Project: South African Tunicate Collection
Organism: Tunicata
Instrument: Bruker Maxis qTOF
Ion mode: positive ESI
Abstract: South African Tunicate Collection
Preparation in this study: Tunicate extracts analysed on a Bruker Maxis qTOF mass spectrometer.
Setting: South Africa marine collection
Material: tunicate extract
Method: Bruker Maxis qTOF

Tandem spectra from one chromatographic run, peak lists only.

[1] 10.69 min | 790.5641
790.572 24
788.626 4
788.558 7
788.518 5
787.583 3
787.536 5
786.507 3
650.516 3
649.511 5
605.556 3
575.344 3
571.895 3
480.346 3
378.272 3
341.877 3
341.311 3
316.218 3
185.078 7
184.073 100
168.079 9
125.000 5
98.990 5

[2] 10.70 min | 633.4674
633.467 100
631.486 11
631.440 11
631.383 4
630.506 4
630.411 9
617.473 4
616.490 4
615.598 5
615.503 4
424.379 4
393.355 4
381.328 4
373.193 4
251.157 5
249.288 6
203.110 4
184.073 5
170.091 4
156.069 6
112.118 6
111.118 5

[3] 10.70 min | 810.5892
810.581 25
808.655 10
808.613 9
808.526 5
807.652 5
807.511 9
806.646 5
806.555 5
806.511 6
794.593 9
792.600 6
792.538 5
627.458 4
623.496 11
615.426 5
590.352 6
505.335 5
494.350 5
185.075 9
184.073 100
168.082 7
146.981 7

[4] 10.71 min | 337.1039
337.104 100
335.294 6
335.216 7
334.318 5
322.316 7
321.312 20
307.251 6
303.304 10
226.217 6
209.177 6
207.214 5
191.176 5
186.878 6
183.141 5
165.177 6
163.148 6
156.137 5
123.115 8
114.092 5
105.076 6
97.065 7

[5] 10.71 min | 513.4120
513.413 100
511.370 11
510.349 4
496.431 2
495.391 2
494.489 3
221.261 3
187.107 2
145.102 3
117.141 3

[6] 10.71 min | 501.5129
501.514 100
499.201 3
495.833 3
485.477 2
484.478 2
458.448 2
456.315 2
332.319 2
319.311 4
306.302 4
305.295 14
291.283 5
290.273 7
288.265 3
277.260 5
267.723 3
262.250 4
191.154 3
191.074 3
188.144 6
168.083 3
135.095 3

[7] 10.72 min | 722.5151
722.523 93
720.579 12
720.523 11
720.481 9
719.525 11
719.470 12
709.552 7
686.429 17
685.431 13
663.439 8
610.105 7
563.518 8
364.258 15
360.269 23
359.262 12
279.266 11
267.162 10
184.073 100
173.129 8
168.078 19
160.120 7
133.097 8

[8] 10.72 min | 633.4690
633.469 100
631.522 6
631.475 11
631.426 5
630.471 8
630.106 4
627.469 5
615.504 9
613.471 4
609.491 5
507.313 7
397.126 4
353.268 6
250.178 4
232.129 6
201.163 4
194.119 5
184.141 4
184.073 4
183.134 6
156.066 4
142.059 6

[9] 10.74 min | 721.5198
721.523 100
719.578 6
719.479 7
718.586 4
718.486 4
717.567 4
715.964 4
685.440 4
581.500 9
568.576 4
364.261 11
360.267 10
359.259 15
328.263 4
266.289 7
219.168 3
189.163 3
184.074 19
167.105 3
135.114 5
133.102 5
97.098 3

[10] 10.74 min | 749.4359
749.443 92
747.615 15
747.535 23
747.124 9
746.581 17
746.529 18
745.508 9
611.506 10
607.512 18
566.500 15
563.536 18
408.230 9
390.278 9
359.261 28
253.202 13
208.149 9
185.078 9
184.074 100
168.078 11
146.982 13
131.082 10
93.070 9

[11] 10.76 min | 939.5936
939.596 100
937.640 1
936.648 4
935.639 3
676.348 1
662.410 1
661.408 2
631.395 1
625.379 1
581.237 1
564.238 1
528.299 2
527.306 2
472.240 3
471.237 2
416.181 1
415.173 2
301.176 1
220.176 1
219.172 1
184.071 1
163.110 1

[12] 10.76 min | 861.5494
861.544 14
750.428 29
749.423 59
732.420 14
731.412 32
694.363 28
693.365 82
675.349 16
638.303 13
637.301 32
619.282 14
584.377 13
563.230 16
528.302 37
527.301 100
472.246 16
471.237 95
416.180 18
415.175 96
267.120 15
184.073 21
163.113 20

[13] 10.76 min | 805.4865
803.567 12
693.370 26
675.354 18
640.621 10
638.306 14
637.304 22
581.240 13
563.221 13
528.304 13
527.301 37
473.247 10
472.245 12
471.362 12
471.239 21
416.179 15
415.176 50
267.121 11
219.176 14
184.074 100
163.111 31
121.101 10
107.052 12

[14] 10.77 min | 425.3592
425.361 100
423.324 3
423.200 3
422.357 2
411.361 1
407.336 5
344.331 2
297.135 2
231.212 2
216.196 2
211.146 2
209.140 2
157.101 2
149.100 2
140.156 2
121.099 2

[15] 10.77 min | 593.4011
593.404 100
591.436 19
591.387 29
590.977 5
590.448 42
589.444 6
579.486 4
533.383 5
482.284 5
481.280 6
480.269 6
479.259 5
421.263 7
367.141 7
334.178 5
331.310 5
309.126 7
279.206 6
267.173 5
213.075 27
177.054 7
167.075 6

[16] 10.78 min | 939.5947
939.597 100
937.595 1
936.639 2
935.646 4
751.437 1
750.434 2
662.408 2
661.409 3
563.391 1
529.304 1
528.305 1
527.294 3
473.242 1
472.245 2
471.236 3
417.173 1
416.175 2
415.181 4
220.183 2
184.075 2
149.056 1
121.063 1

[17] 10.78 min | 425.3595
425.362 100
423.208 1
407.331 3
313.325 2
305.216 1
267.190 1
244.209 2
223.153 1
197.136 1
173.092 2
143.089 1
111.084 3
105.072 2

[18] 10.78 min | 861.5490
861.550 33
750.428 19
749.424 43
731.411 24
694.364 21
693.363 59
676.359 14
675.356 16
638.307 25
637.301 26
583.359 21
563.227 23
528.301 25
527.300 100
472.239 29
471.237 78
416.180 33
415.176 83
378.193 18
219.177 20
184.073 39
163.112 23

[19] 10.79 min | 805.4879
803.575 12
803.484 11
802.517 13
801.497 9
693.367 9
641.627 9
640.633 6
637.298 6
624.511 10
623.496 9
569.834 6
527.299 17
471.238 19
416.174 9
415.174 8
365.148 7
337.110 10
267.117 6
184.075 100
163.112 7
117.070 7
109.101 8

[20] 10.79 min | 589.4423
589.443 100
587.559 3
587.519 3
587.425 5
587.391 5
523.839 3
479.250 5
470.792 3
464.309 3
463.311 5
399.265 3
365.027 3
363.179 3
337.167 3
307.223 3
211.059 3
190.155 3
186.087 4
171.062 3
167.072 3
147.065 3
105.070 3

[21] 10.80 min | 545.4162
545.418 100
543.444 4
543.402 8
543.368 4
543.309 4
542.505 5
538.834 4
526.426 3
437.357 4
420.295 3
419.277 6
419.219 4
389.234 3
349.205 4
334.171 3
318.273 4
263.239 4
142.061 7
140.144 4
139.155 5
137.098 4
131.087 4

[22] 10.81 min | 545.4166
545.419 100
543.411 3
542.423 2
534.416 3
514.888 3
512.447 3
457.251 3
419.274 3
390.235 2
374.372 3
347.177 3
339.287 3
334.168 5
305.340 3
294.137 2
293.136 4
199.098 3
185.096 3
180.108 3
141.128 3

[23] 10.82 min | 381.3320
381.333 100
379.254 5
364.313 5
363.306 12
251.181 5
227.143 5
213.128 4
210.140 5
209.133 9
196.124 6
195.117 7
184.073 4
180.097 5
155.015 6
120.080 4

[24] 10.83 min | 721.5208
721.522 100
719.988 3
719.473 10
717.534 4
712.763 3
708.537 5
608.358 4
505.343 3
482.314 3
482.266 4
477.209 4
364.266 5
360.262 4
359.259 9
266.283 3
184.073 12
152.057 5
147.110 3
145.102 3
133.092 3
131.095 3
123.080 4

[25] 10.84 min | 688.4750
688.477 88
686.457 24
632.415 13
631.419 32
628.451 23
579.311 20
575.362 14
572.401 14
519.291 26
459.273 13
407.162 16
325.165 34
269.101 61
252.095 19
251.091 100
233.082 60
223.097 27
215.069 14
205.087 31
189.094 14
187.075 24
177.089 16

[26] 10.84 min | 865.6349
865.638 100
863.776 10
863.611 13
862.617 7
862.565 7
861.538 9
836.977 8
745.492 7
669.494 10
562.528 6
397.320 8
390.197 8
343.169 6
281.128 7
255.182 8
218.959 7
207.074 7
200.130 7
198.087 7
192.134 8
184.075 27
164.156 8

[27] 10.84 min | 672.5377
670.607 48
670.585 42
669.593 80
669.410 49
668.575 62
656.545 35
530.380 31
529.376 35
452.259 31
450.492 33
443.286 35
426.035 32
403.238 28
375.258 42
325.165 100
307.181 60
304.170 30
294.129 48
293.171 51
288.234 33
269.102 66
251.092 60

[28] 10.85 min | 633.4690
633.470 100
631.615 1
631.570 1
631.529 1
631.434 1
631.344 1
630.489 1
630.332 1
622.418 1
508.329 1
507.357 2
429.424 1
381.185 1
259.116 2
243.118 3
220.177 1
200.098 2
184.076 1
171.060 2
156.078 1
142.061 2
95.090 1

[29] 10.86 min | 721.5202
721.521 100
719.596 10
719.561 5
719.471 31
719.333 8
718.579 5
708.541 5
619.974 5
607.941 5
581.495 7
484.829 5
483.252 5
453.283 5
441.283 6
416.909 5
406.699 5
364.267 19
359.258 16
279.277 6
184.075 16
146.123 5
107.917 5

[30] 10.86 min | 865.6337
865.636 100
863.598 21
863.549 16
862.628 6
862.557 12
862.102 5
861.508 8
805.528 8
751.388 5
723.033 7
563.537 8
507.365 7
484.312 6
427.315 5
384.136 7
351.260 7
307.269 7
292.178 7
267.152 6
185.086 5
184.074 24
182.158 5
